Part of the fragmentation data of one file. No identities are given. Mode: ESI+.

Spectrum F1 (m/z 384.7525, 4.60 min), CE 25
384.7525=999, 290.6943=842, 154.0861=601
172.0967=540, 375.7471=474, 171.1127=395
291.1959=239, 269.1732=238, 367.2333=209
376.2479=179, 354.2259=178, 232.1655=145
214.1549=117, 215.1390=89, 299.2077=88
281.6891=84, 197.1284=76, 354.7277=74

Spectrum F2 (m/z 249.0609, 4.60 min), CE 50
56.9639=999, 203.9381=774, 84.9589=694
130.0646=612, 132.0438=302, 55.9335=284
208.0277=225, 185.9275=216, 226.0385=209
102.9695=188, 158.0596=173, 219.0917=163
90.9470=156, 86.0957=154, 182.9260=152
228.0178=152, 220.0954=150, 184.0753=149

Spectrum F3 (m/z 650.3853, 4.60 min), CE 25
650.3848=999, 184.0731=11, 172.0966=8

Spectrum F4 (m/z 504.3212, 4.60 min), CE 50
154.0862=999, 197.1284=279, 172.0967=124
171.1128=98, 196.1444=94, 215.1391=88
166.1073=83, 155.0895=81, 110.0964=51
118.0861=50, 153.1022=47, 214.1551=30
126.0914=28, 367.2334=27, 192.1231=27
198.1320=26, 270.1809=26, 102.0913=24

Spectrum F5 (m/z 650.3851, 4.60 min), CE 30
650.3849=999, 154.0859=33, 184.0729=23
215.1389=19, 197.1283=19, 172.0967=18

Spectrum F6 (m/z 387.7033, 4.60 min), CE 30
129.1024=999, 152.0707=538, 158.0925=387
218.1500=325, 87.0555=288, 88.0395=262
141.0660=230, 84.0810=210, 86.0966=130
102.0551=120, 90.0551=119, 242.1865=114
186.0874=103, 169.0608=99, 259.0924=96
331.2342=96, 113.0710=88, 281.0770=86

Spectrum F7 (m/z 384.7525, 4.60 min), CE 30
154.0862=999, 290.6943=697, 172.0967=466
171.1128=462, 269.1734=250, 291.1960=196
281.6892=194, 367.2334=189, 375.7473=165
197.1284=158, 214.1549=139, 196.1445=114
232.1655=110, 215.1390=106, 384.7525=93
97.0648=74, 354.2260=65, 155.0895=63

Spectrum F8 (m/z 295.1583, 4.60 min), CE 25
251.8889=999, 120.0809=927, 226.8937=649
86.0602=587, 253.8813=512, 254.1612=359
234.9928=320, 208.8831=317, 272.8362=276
231.8990=232, 226.9545=231, 134.0602=220
166.0863=209, 235.9766=206, 254.9491=206
249.9093=183, 84.9598=177, 277.8681=163

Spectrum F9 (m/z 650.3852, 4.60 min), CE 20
650.3846=999

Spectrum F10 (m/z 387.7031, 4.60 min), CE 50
84.0810=999, 129.1024=947, 152.0707=509
84.0446=316, 102.0552=259, 86.0967=253
87.0555=246, 124.0395=194, 99.0555=183
88.0395=165, 169.0609=164, 113.0712=144
141.0659=140, 158.0926=107, 154.0863=90
201.1236=85, 70.0289=82, 130.0652=81

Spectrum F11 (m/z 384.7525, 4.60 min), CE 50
154.0861=999, 171.1128=466, 197.1284=283
196.1445=204, 153.1023=178, 184.1205=168
110.0965=100, 155.0894=90, 109.0648=75
172.0968=74, 214.1550=70, 97.0648=64
126.0913=61, 172.1161=49, 82.0652=44
110.0600=43, 144.1019=43, 239.1867=42

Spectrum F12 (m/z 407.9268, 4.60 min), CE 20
407.9269=999, 215.1390=257, 401.9236=162
315.1969=150, 342.2023=148, 359.9031=130
402.2578=98, 154.0863=92, 172.0967=81
171.1128=78, 360.7287=59, 288.1919=53
197.1284=52, 297.1975=48, 315.6984=46
345.2217=44, 395.2578=43, 252.1669=40

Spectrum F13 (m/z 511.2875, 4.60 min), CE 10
511.2870=999, 251.1504=38, 380.1923=13
493.2772=8

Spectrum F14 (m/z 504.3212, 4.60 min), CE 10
504.3214=999, 503.6545=26, 503.5034=20
503.9894=13, 503.2880=12

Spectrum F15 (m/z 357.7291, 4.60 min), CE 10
357.7288=999, 199.1440=906, 171.1491=750
265.2526=203, 72.0806=199, 339.2896=114
335.1165=100, 353.1274=85, 308.1943=70
247.2424=56, 172.1524=55, 283.2630=52
200.1474=51, 270.1803=50

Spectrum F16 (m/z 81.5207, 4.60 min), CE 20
56.9649=999, 53.0387=64, 79.0544=27
55.0543=22, 79.0179=22

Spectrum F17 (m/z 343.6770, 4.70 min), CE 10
343.6769=999, 286.1634=78, 334.6717=54
185.0920=50, 326.1585=40, 213.0870=37
305.1531=30, 86.0964=18, 306.1608=18
335.1735=14, 292.1634=13, 326.6599=13
327.2009=11, 189.1234=11, 327.1127=9
271.1229=9, 88.0392=6, 70.0650=6

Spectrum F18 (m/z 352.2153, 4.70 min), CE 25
172.0968=999, 154.0862=345, 352.2154=294
245.1496=246, 288.1918=233, 197.1285=204
263.1601=161, 270.1812=86, 173.1002=71
288.6836=64, 118.0863=54, 221.1390=41
228.1231=37, 230.1443=33, 343.2103=27
155.0896=25, 227.1391=24, 246.1530=23

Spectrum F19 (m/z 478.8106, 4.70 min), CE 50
154.0862=999, 172.0968=296, 197.1284=230
196.1444=201, 171.1127=173, 153.1022=84
155.0895=72, 214.1549=67, 110.0964=54
126.0913=30, 367.2332=28, 239.1866=28
110.0600=27, 409.2924=23, 173.1001=22

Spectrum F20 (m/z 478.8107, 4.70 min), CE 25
478.8106=999, 384.7524=325, 172.0968=273
470.2996=128, 385.2541=116, 342.2022=110
469.8056=103, 154.0862=74, 470.7996=51
359.2286=44, 393.2662=41, 375.7471=38
171.1127=32, 215.1389=30, 189.1234=30
385.7560=21, 197.1285=21, 376.2430=21

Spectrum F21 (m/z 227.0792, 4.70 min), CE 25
182.0576=999, 96.0055=931, 185.0709=842
205.0184=682, 210.0526=483, 131.0728=200
130.0650=170, 183.0915=136, 203.0028=130
156.0806=117, 143.0727=116, 181.0760=103
213.0914=97, 205.0817=83, 157.0760=82
219.0914=78, 154.0863=73, 56.9645=61

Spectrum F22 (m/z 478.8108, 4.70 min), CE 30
172.0968=999, 384.7525=599, 154.0862=549
478.8108=457, 342.2023=346, 385.2537=221
375.7472=176, 171.1128=146, 470.2993=146
290.6944=125, 469.8053=119, 197.1284=115
359.2286=100, 189.1233=92, 376.2433=87
299.6997=74, 173.1001=73, 215.1389=68

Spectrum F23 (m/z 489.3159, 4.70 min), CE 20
489.3159=999, 215.1390=185, 385.2444=94
306.2022=72, 480.3104=28, 476.3082=25
172.0968=21, 154.0863=17, 216.1427=16
480.8122=13, 386.2477=9, 458.7893=9
197.1285=8, 395.2576=5

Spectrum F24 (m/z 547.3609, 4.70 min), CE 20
157.0837=999, 413.2660=384, 414.2696=63
262.2529=37, 158.0871=36, 528.5134=36
104.1072=27, 264.2685=21, 133.0861=21

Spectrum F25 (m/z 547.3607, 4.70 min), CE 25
157.0836=999, 413.2661=410, 262.2531=75
528.5136=71, 414.2689=64, 264.2689=45
104.1072=43, 158.0869=34, 529.5169=33
133.0861=28

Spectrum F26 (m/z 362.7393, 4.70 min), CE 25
354.2260=999, 362.7394=541, 269.1733=412
154.0862=385, 354.7274=354, 171.1128=300
353.7343=240, 345.2208=73, 184.1206=64
355.2290=56, 172.0968=53, 332.7051=33
153.1022=31, 155.0895=28, 345.7223=25
197.1285=24, 172.1161=20

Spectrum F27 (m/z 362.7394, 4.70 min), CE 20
362.7395=999, 354.2261=424, 354.7275=149
353.7343=106, 269.1734=75, 171.1128=65
154.0863=57, 332.7052=24, 355.2293=23
172.0969=17, 184.1206=10, 345.2211=10

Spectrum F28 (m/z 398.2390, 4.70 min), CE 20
398.2390=999, 172.0968=312, 246.1336=255
263.1601=90, 337.1970=68, 154.0863=54
288.1917=37, 318.8456=33, 389.2340=27
247.1371=25, 288.6838=25, 173.1002=23
312.6943=23, 228.1230=22, 379.2550=22
197.1286=18, 352.2158=16, 300.8352=14

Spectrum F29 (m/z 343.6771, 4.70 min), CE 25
70.0653=999, 286.1638=579, 185.0923=340
88.0396=299, 86.0966=239, 326.1581=144
84.0447=106, 76.0396=99, 102.0551=73
291.1558=72, 327.1128=71, 168.0657=67
125.0711=62, 189.1235=59, 167.0817=57
133.0609=54, 213.0871=51, 269.1245=46

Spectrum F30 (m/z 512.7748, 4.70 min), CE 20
512.7745=999, 504.2631=692, 503.7692=437
504.7634=324, 148.0606=146, 439.2478=128
276.1191=111, 495.7496=76, 430.2431=74
430.7369=74, 505.2634=69, 259.0924=62
439.7495=57, 258.1085=54, 495.2569=50
422.2211=48, 240.1345=47, 239.1504=41

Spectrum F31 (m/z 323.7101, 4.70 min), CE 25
251.1733=999, 166.1206=323, 154.0862=256
184.1206=237, 171.1128=180, 135.1128=173
172.0968=173, 118.0862=172, 189.1233=54
214.1550=51, 243.1616=48, 196.1444=37
197.1284=33, 252.1763=32, 288.1918=27
314.7050=26, 242.1680=24, 230.1536=24

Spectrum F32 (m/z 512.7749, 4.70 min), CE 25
148.0606=999, 504.2639=990, 503.7692=819
259.0926=695, 86.0967=599, 276.1191=597
258.1085=568, 430.2428=556, 512.7744=537
504.7639=446, 101.0712=429, 495.7489=375
430.7389=365, 240.1344=289, 84.0447=281
239.1504=272, 102.0552=268, 495.2562=257

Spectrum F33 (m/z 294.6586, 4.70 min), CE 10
173.0557=999, 237.1451=650, 70.0289=515
145.0608=459, 288.2030=410, 132.1019=378
277.2162=323, 212.0665=257, 86.0966=247
289.0704=235, 271.0603=194, 286.1545=157
127.0500=153, 220.1058=139, 184.0715=137
115.0502=76, 155.0449=64, 263.1523=55

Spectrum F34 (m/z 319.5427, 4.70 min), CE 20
271.1850=999, 172.0969=196, 154.0863=135
265.1815=135, 271.8534=92, 171.1129=80
222.8270=65, 206.1434=59, 313.8737=46
184.1207=40, 214.1551=36, 189.1235=28
193.1259=27, 276.8604=27, 299.6991=25
269.1734=25, 312.2147=25, 290.6944=24

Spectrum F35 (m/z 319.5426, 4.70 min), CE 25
154.0863=999, 172.0969=864, 271.1849=783
222.8269=378, 206.1434=332, 171.1128=296
265.1814=258, 184.1207=227, 214.1551=222
196.1445=177, 312.2143=156, 197.1286=149
257.1973=141, 290.6944=134, 223.1613=131
311.7237=128, 299.6992=91, 189.1235=81

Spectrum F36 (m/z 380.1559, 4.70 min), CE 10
380.1555=999, 316.1578=13, 321.0821=7
321.0483=6

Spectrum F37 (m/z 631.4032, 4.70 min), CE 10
631.4026=999, 205.0970=30

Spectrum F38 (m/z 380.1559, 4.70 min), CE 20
380.1557=999, 316.1575=445, 321.0822=91
257.0841=63, 317.1613=55, 219.0515=20
287.2368=15, 60.0809=15, 237.0614=14
130.0650=13, 204.0631=12, 261.0279=10
322.0853=9

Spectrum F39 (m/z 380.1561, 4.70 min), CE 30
316.1575=999, 257.0841=300, 113.0419=201
380.1558=188, 317.1613=119, 85.0285=92
60.0809=88, 155.0524=72, 144.1018=71
59.0730=66, 173.0630=54, 321.0821=51
219.0511=35, 130.0862=28, 177.0402=26
187.0787=26, 258.0874=25, 203.1153=22

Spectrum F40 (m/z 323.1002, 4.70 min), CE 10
323.1001=999, 322.0918=9

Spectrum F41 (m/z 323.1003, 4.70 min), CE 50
56.9648=999, 62.9817=473, 84.9597=466
70.0651=386, 144.0807=365, 108.0807=336
130.0650=279, 134.9964=269, 116.9859=251
72.0808=212, 134.0600=205, 98.9753=184
96.0808=181, 84.0444=170, 109.0885=169
271.0348=166, 289.0456=158, 134.0963=142

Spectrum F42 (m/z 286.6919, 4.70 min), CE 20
184.1206=999, 154.0862=410, 172.0968=383
171.1128=215, 193.1356=142, 269.1735=137
286.6929=90, 263.1917=75, 256.1658=59
215.1491=59, 128.0706=54, 185.1286=51
257.1972=48, 196.1444=38, 62.0600=38
153.1021=32, 197.1285=31, 214.1558=31

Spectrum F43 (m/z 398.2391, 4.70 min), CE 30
172.0968=999, 154.0862=872, 246.1336=634
288.1918=405, 197.1285=291, 379.2551=200
263.1601=193, 270.1813=163, 337.1970=146
228.1230=124, 110.0964=98, 173.1003=68
318.8456=67, 247.1370=64, 118.0862=63
155.0896=61, 300.8348=46, 245.1495=44

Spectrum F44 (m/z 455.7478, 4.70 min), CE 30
129.1006=999, 136.0741=902, 86.0946=876
446.7420=731, 231.0964=408, 260.1958=400
230.1488=317, 447.2435=309, 84.0426=283
132.1003=273, 102.0532=272, 390.1999=264
326.7044=249, 241.0808=245, 213.0858=226
195.0750=211, 257.1960=207, 388.2915=194

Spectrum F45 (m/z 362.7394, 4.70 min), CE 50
154.0862=999, 171.1128=467, 153.1023=278
196.1445=183, 184.1206=138, 197.1285=118
155.0895=72, 82.0652=63, 214.1550=62
126.0914=58, 110.0601=58, 110.0965=46
136.0757=36, 172.1161=32, 172.0969=24
175.1153=22

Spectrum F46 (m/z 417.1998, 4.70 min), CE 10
417.1990=999, 413.7946=7

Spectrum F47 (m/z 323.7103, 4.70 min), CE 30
184.1207=999, 154.0863=869, 251.1734=671
118.0863=616, 166.1207=442, 135.1128=386
172.0969=314, 171.1128=311, 196.1445=169
214.1551=153, 197.1285=116, 153.1023=85
243.1617=58, 189.1234=56, 158.1090=55
161.1284=53, 155.0896=52, 288.1916=50

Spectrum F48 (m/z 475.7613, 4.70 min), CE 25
159.1129=999, 187.1078=481, 120.0657=238
452.7234=210, 216.0982=132, 86.0965=125
373.7061=113, 425.7359=103, 382.7108=78
374.1999=72, 129.1024=70, 466.7559=68
160.1161=67, 130.0652=59, 448.2758=55
429.7679=54, 60.0444=50, 72.0808=50

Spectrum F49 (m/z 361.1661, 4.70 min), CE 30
327.1124=999, 281.1068=588, 271.1225=454
282.1146=362, 283.1224=334, 285.1018=264
270.1146=205, 309.1018=183, 257.1068=156
344.1390=132, 319.1939=130, 269.1069=126
337.2051=125, 298.1337=114, 328.1160=100
80.9464=89, 157.0749=82, 339.2206=76

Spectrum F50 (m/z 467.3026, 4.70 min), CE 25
467.3023=999, 215.1389=759, 306.2023=321
172.0968=263, 154.0861=260, 421.7705=205
314.7049=186, 385.2445=161, 458.2976=148
197.1285=103, 422.2715=98, 360.2369=92
171.1125=92, 373.2446=79, 216.1428=66
458.7944=58, 315.2061=53, 288.1916=52

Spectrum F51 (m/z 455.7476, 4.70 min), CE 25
446.7420=999, 447.2436=447, 455.7475=298
86.0947=209, 136.0741=136, 129.1006=113
231.0965=107, 447.7444=101, 132.1003=88
390.2001=84, 260.1957=83, 259.0914=79
241.0808=78, 326.7042=77, 437.7366=70
438.2341=45, 213.0860=41, 102.0532=41

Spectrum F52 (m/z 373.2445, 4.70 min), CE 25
279.1864=999, 172.0967=548, 154.0861=433
364.2391=416, 171.1128=213, 373.2445=184
194.1336=156, 364.7409=143, 342.7179=122
215.1392=61, 270.1809=60, 269.1734=49
197.1284=47, 191.1391=44, 214.1549=44
184.1205=43, 173.1003=43, 287.7000=42

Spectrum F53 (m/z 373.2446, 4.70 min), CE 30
279.1864=999, 154.0863=909, 172.0968=524
194.1338=282, 279.6883=261, 171.1128=254
364.2391=121, 270.1812=117, 197.1285=112
191.1391=99, 184.1207=87, 269.1735=72
215.1393=68, 155.0895=67, 214.1553=66
196.1445=54, 217.1547=52, 173.1001=47

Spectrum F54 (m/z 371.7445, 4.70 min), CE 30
154.0862=999, 172.0967=894, 171.1128=657
269.1731=243, 197.1286=150, 192.0784=123
367.2332=116, 366.2503=108, 278.1771=103
184.1205=93, 214.1549=78, 155.0893=76
371.7446=70, 173.1001=69, 188.1393=69
153.1021=67, 363.2310=67, 189.1234=58

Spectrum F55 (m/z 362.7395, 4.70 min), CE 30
154.0863=999, 269.1733=619, 354.2258=579
171.1128=556, 354.7276=207, 353.7341=194
184.1206=172, 345.2208=115, 153.1023=107
172.0969=83, 362.7394=75, 155.0895=69
197.1285=66, 196.1445=62, 172.1161=38
345.7220=35, 214.1549=35, 260.1677=34

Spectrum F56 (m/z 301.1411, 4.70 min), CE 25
301.1411=999, 89.0598=630, 261.0544=616
214.0188=505, 72.0809=495, 85.0284=483
285.1023=481, 189.0157=455, 257.1072=400
133.0859=357, 157.1334=345, 273.1021=318
279.0651=300, 130.0652=294, 86.0965=254
237.9086=251, 283.1238=237, 185.1282=227

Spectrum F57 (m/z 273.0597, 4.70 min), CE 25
159.0278=999, 273.0596=183, 257.1073=180
196.1121=150, 245.1075=117, 70.0653=72
86.0966=57, 105.0701=52, 175.1191=48
210.1126=46, 130.0652=38, 84.0808=38
192.1022=38, 116.0707=35, 232.9284=31
95.0854=30, 109.1012=30, 72.0808=29

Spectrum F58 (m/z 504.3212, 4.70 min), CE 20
504.3209=999, 421.7708=105, 215.1389=101
306.2022=65, 166.1073=38, 422.2720=37
397.2545=29, 351.7232=19, 385.2450=15
172.0965=14, 154.0863=11, 216.1425=10
307.2061=9, 352.2251=8, 422.7739=6

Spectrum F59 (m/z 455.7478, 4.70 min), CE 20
455.7473=999, 446.7420=850, 447.2434=366
447.7448=95, 86.0946=46, 259.0915=40
132.1003=27, 437.7370=27, 326.7041=24
231.0965=23, 241.0807=23, 390.2000=22
136.0740=19, 438.2330=18

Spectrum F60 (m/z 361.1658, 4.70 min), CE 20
327.1126=999, 344.1391=426, 281.1071=242
271.1225=198, 361.1654=158, 328.1160=97
319.1942=72, 337.2049=69, 343.1054=49
270.1148=48, 80.9466=45, 345.1225=45
339.2201=42, 320.9801=40, 283.1227=38
157.0750=37, 344.1114=36, 298.1345=33

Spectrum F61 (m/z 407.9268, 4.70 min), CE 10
407.9271=999, 408.2612=622, 407.2556=9
407.7511=8, 407.1718=7

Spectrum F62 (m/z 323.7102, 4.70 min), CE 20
251.1733=999, 166.1206=147, 314.7049=144
171.1128=115, 323.7102=108, 172.0969=91
154.0863=85, 135.1128=58, 189.1233=50
184.1205=47, 315.2078=32, 118.0863=28
252.1763=26

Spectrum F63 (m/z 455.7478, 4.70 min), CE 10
455.7472=999, 446.7418=21, 447.2446=9
415.2363=6

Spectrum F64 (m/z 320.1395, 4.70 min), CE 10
320.1389=999, 303.1126=775, 245.1071=97
304.1157=79, 292.0472=44, 246.1110=37
187.0170=30, 219.0175=28, 303.0768=27
261.0277=26, 278.0313=19, 222.0438=17
231.0551=16, 240.0541=16

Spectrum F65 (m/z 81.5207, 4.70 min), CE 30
56.9649=999, 53.0387=102, 67.0418=47
55.0544=31, 54.0340=30, 79.0544=29

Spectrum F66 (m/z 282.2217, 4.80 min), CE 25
282.2216=999, 89.0594=37, 231.8995=16
210.1276=11, 236.8781=11, 133.0857=11
211.1350=8, 134.0962=7, 241.9666=6
259.8946=6, 84.9593=6

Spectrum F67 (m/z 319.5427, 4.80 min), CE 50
154.0862=999, 196.1445=258, 197.1285=214
153.1023=153, 172.0968=139, 171.1128=117
155.0895=78, 82.0652=77, 110.0965=76
126.0914=73, 110.0601=68, 99.0679=53
239.1867=44, 184.1206=44, 214.1550=42
136.0757=28, 55.0543=28, 83.0492=27

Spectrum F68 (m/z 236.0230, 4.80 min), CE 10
236.0230=999, 213.9227=28, 84.9595=28
134.0599=24, 207.0313=20, 218.0123=18
226.0388=11, 207.0539=10, 175.1228=9
208.0277=8, 231.9333=8, 230.9570=6
102.9701=6, 152.0705=6

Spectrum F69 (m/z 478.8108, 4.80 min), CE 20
478.8106=999, 384.7525=59, 172.0969=41
469.8056=35, 470.3006=32, 385.2539=23
342.2021=15, 393.2663=13, 470.8005=13
215.1388=6, 189.1233=6, 154.0861=5
359.2289=5

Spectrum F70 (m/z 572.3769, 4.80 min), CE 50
154.0862=999, 171.1128=401, 153.1023=190
196.1445=167, 197.1285=161, 172.0968=63
215.1390=58, 214.1550=46, 110.0965=45
155.0895=41, 126.0913=25, 213.1711=23

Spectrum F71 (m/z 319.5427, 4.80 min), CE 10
271.1849=999, 313.8721=479, 278.1786=146
172.0968=130, 296.8638=73, 314.2075=71
271.8535=66, 276.8605=34, 314.8737=34
189.1233=32

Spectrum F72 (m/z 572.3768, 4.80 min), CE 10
572.3767=999

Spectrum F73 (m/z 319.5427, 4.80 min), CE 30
154.0862=999, 172.0968=630, 196.1445=244
184.1206=230, 197.1286=173, 214.1551=161
171.1128=158, 155.0896=76, 257.1972=74
206.1434=66, 290.6940=59, 239.1868=58
153.1022=52, 173.1002=48, 269.1733=39
189.1234=38, 312.2154=35, 278.1786=35

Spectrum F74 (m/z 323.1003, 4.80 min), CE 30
323.1002=999, 192.0808=54, 80.9474=38
152.0703=33, 208.0278=31, 135.0023=31
226.0384=25, 241.9664=22, 134.0594=22
84.9591=18, 271.0351=15, 283.0601=15
180.0491=11, 96.0802=10, 195.1128=10
130.0646=10, 70.0645=8, 236.0230=8

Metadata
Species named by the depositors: Homo sapiens
Project: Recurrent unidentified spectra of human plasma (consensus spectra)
